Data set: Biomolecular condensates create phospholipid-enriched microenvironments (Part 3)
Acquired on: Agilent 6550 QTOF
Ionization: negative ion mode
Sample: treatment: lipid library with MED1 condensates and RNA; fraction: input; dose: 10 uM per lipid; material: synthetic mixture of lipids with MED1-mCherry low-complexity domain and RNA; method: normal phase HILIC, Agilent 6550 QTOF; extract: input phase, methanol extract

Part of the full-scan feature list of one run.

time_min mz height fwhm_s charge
0.59 112.986 5.0e6 4 1
0.59 68.996 6.9e5 6 -
0.61 343.996 1.5e7 15 -
0.61 315.042 2.1e6 13 1
0.61 417.073 1.9e6 8 1
0.61 317.027 5.2e5 5 2
0.61 96.960 2.6e5 10 -
0.61 165.019 2.1e5 14 -
0.61 435.082 1.8e5 11 1
0.61 635.060 1.5e5 4 -
0.61 268.994 1.3e5 5 -
0.61 333.038 1.3e5 15 -
0.61 343.005 1.2e5 15 -
0.61 347.003 1.2e5 15 -
0.61 254.004 1.2e5 9 1
0.61 649.073 1.1e5 9 -
0.61 433.066 1.1e5 9 -
0.61 340.045 1.0e5 14 -
0.61 326.532 7.7e4 5 -
0.61 273.035 7.4e4 4 -
0.61 325.031 6.6e4 6 -
0.61 285.990 6.6e4 15 -
0.61 667.082 6.3e4 4 -
0.61 461.964 6.3e4 7 -
0.61 121.030 5.5e4 14 -
0.61 295.533 5.2e4 4 -
0.61 311.040 5.1e4 6 -
0.61 304.034 4.9e4 4 -
0.61 298.033 4.7e4 14 -
0.61 206.999 4.3e4 15 -
0.61 349.005 3.8e4 13 -
0.63 59.014 1.2e6 16 1
0.63 389.051 7.4e5 10 1
0.63 636.084 1.5e5 15 -
0.63 324.033 1.3e5 11 2
0.63 219.488 1.3e5 14 2
0.63 445.066 1.0e5 13 -
0.63 269.248 8.5e4 16 -
0.63 658.065 8.0e4 17 1
0.63 607.134 7.9e4 15 -
0.63 449.098 7.2e4 12 -
0.63 316.533 6.3e4 9 -
0.63 373.082 6.1e4 12 -
0.63 634.075 6.0e4 12 -
0.63 201.957 5.0e4 8 -
0.63 431.088 4.1e4 11 -
0.64 313.064 3.1e5 16 -
0.64 329.031 2.2e5 15 1
0.64 155.002 1.9e5 17 -
0.64 227.201 1.3e5 16 -
0.64 233.154 1.2e5 16 -
0.64 637.090 1.1e5 16 1
0.64 650.098 1.0e5 13 1
0.64 88.988 8.5e4 15 -
0.64 256.236 8.5e4 16 -
0.64 174.944 6.7e4 14 -
0.64 359.015 4.3e4 14 -
0.64 351.009 4.0e4 11 -
0.64 157.123 3.9e4 15 -
0.66 283.264 5.0e5 16 1
0.66 164.012 2.9e5 15 2
0.66 418.031 2.8e5 15 1
0.66 156.025 6.4e4 15 -
0.66 241.217 5.4e4 15 -
0.66 454.000 4.8e4 14 -
0.66 223.134 4.3e4 15 -
0.66 199.170 3.9e4 15 -
0.68 144.993 1.2e5 16 -
0.68 292.891 1.1e5 17 -
0.68 335.046 1.1e5 15 -
0.68 379.251 9.4e4 16 -
0.68 94.995 9.1e4 16 -
0.68 233.924 8.2e4 16 -
0.68 305.098 6.7e4 15 -
0.68 314.062 4.7e4 15 -
0.68 88.004 3.9e4 14 -
0.68 143.107 3.8e4 14 -
0.69 248.974 1.5e6 16 -
0.69 232.925 5.3e5 17 -
0.69 172.958 1.9e5 16 -
0.69 351.220 8.6e4 19 -
0.69 292.945 8.0e4 16 -
0.69 234.922 7.7e4 16 -
0.69 170.082 6.1e4 14 -
0.69 310.901 6.0e4 16 -
0.69 352.216 5.6e4 15 -
0.71 255.233 4.0e5 16 -
0.71 621.121 9.2e4 17 -
0.71 241.108 5.5e4 14 -
0.71 138.985 4.9e4 15 -
0.71 194.989 4.5e4 15 -
0.71 188.983 4.4e4 16 -
0.73 130.944 8.0e4 16 -
0.73 118.993 4.4e4 15 -
0.74 239.129 6.9e4 15 -
0.74 72.993 5.9e4 15 -
0.74 100.934 5.4e4 14 -
0.76 115.921 1.3e5 16 -
0.76 132.923 4.4e4 14 -
0.78 117.929 5.5e4 15 -
0.78 249.976 4.2e4 14 -
0.78 290.099 3.9e4 14 -
0.79 291.086 2.4e7 17 1
0.79 145.038 1.8e6 15 1
0.79 116.929 4.3e5 17 -
0.79 123.044 2.8e5 15 -
0.79 145.540 1.8e5 16 -
0.79 247.093 1.3e5 16 -
0.79 351.049 1.2e5 14 -
0.79 273.072 9.5e4 16 -
0.79 369.060 9.1e4 14 -
0.79 158.939 7.6e4 16 -
0.79 389.015 5.8e4 5 -
0.79 100.004 5.6e4 15 -
0.79 913.210 4.9e4 15 -
0.79 187.072 4.4e4 14 -
0.81 391.008 8.4e5 11 1
0.81 194.906 2.3e5 11 -
0.81 605.153 2.1e5 16 1
0.81 158.106 4.3e4 14 -
0.81 195.906 4.1e4 8 -
0.86 421.226 4.2e5 13 1
0.88 98.949 2.3e6 9 -
0.88 339.200 2.3e6 24 1
0.88 265.148 1.5e6 12 1
0.88 100.946 7.1e5 10 -
0.88 293.179 2.8e5 11 1
0.88 417.210 1.7e5 22 1
0.88 342.944 1.3e5 11 -
0.88 337.202 6.5e4 12 -
0.88 279.163 6.3e4 13 -
0.88 307.194 6.1e4 9 -
0.88 353.210 5.5e4 20 -
0.88 323.188 4.8e4 11 -
0.89 298.946 2.4e7 17 1
0.89 603.259 1.6e6 22 1
0.89 617.275 1.6e6 20 1
0.89 631.291 9.8e5 18 1
0.89 713.316 1.1e5 12 1
0.89 294.952 9.3e4 13 -
0.89 709.300 7.9e4 19 1
0.91 557.238 6.2e5 13 1
0.91 589.243 4.5e5 24 1
0.91 585.269 9.4e4 12 1
0.93 296.950 5.5e4 13 -
0.94 649.125 7.4e5 15 1
0.94 280.953 5.9e5 15 1
0.94 421.942 2.6e5 15 -
0.94 615.919 1.6e5 9 -
0.94 451.952 1.2e5 16 -
0.94 728.047 6.0e4 14 -
0.94 391.037 4.6e4 15 -
0.96 435.958 1.5e6 16 1
0.96 260.946 4.5e4 14 -
0.97 368.977 5.1e4 15 -
0.99 318.982 5.4e4 17 -
0.99 418.974 5.3e4 16 -
1.01 489.277 1.1e5 16 1
1.01 462.963 4.2e4 16 -
1.06 325.185 3.3e6 26 1
1.06 665.390 7.2e4 18 1
1.06 212.980 5.7e4 19 -
1.07 311.169 3.8e6 26 1
1.07 297.154 1.3e6 25 1
1.07 637.359 1.6e5 18 1
1.07 168.990 1.6e5 19 -
1.07 651.375 1.4e5 18 1
1.07 623.343 1.1e5 17 1
1.12 609.328 4.7e4 17 1
1.14 473.282 1.1e5 18 1
1.14 323.170 4.2e4 12 -
1.22 499.102 7.2e4 14 1
1.22 234.990 4.1e4 43 1
1.24 110.976 2.8e5 34 -
1.24 207.012 1.9e5 17 1
1.24 982.990 7.2e4 22 1
1.24 410.161 6.8e4 13 1
1.24 124.985 5.3e4 18 -
1.26 396.146 8.3e4 13 1
1.27 309.101 7.4e4 6 -
1.29 248.974 1.1e6 73 1
1.29 161.914 4.3e5 6 -
1.29 403.066 2.9e5 23 1
1.29 146.966 1.4e5 12 -
1.29 349.096 1.2e5 5 -
1.29 635.409 5.2e4 6 1
1.29 162.914 5.1e4 6 -
1.29 636.276 4.4e4 6 -
1.31 1195.528 5.8e4 6 1
1.31 681.267 4.7e4 7 -
1.31 1209.543 4.3e4 6 1
1.31 956.117 4.1e4 6 -
1.31 942.101 4.0e4 6 -
1.32 946.350 1.3e6 8 1
1.32 162.983 8.3e4 24 -
1.32 995.335 5.3e4 6 1
1.32 724.976 4.3e4 6 -
1.32 118.993 4.2e4 23 -
1.34 485.283 3.6e6 7 1
1.34 133.992 2.0e6 6 1
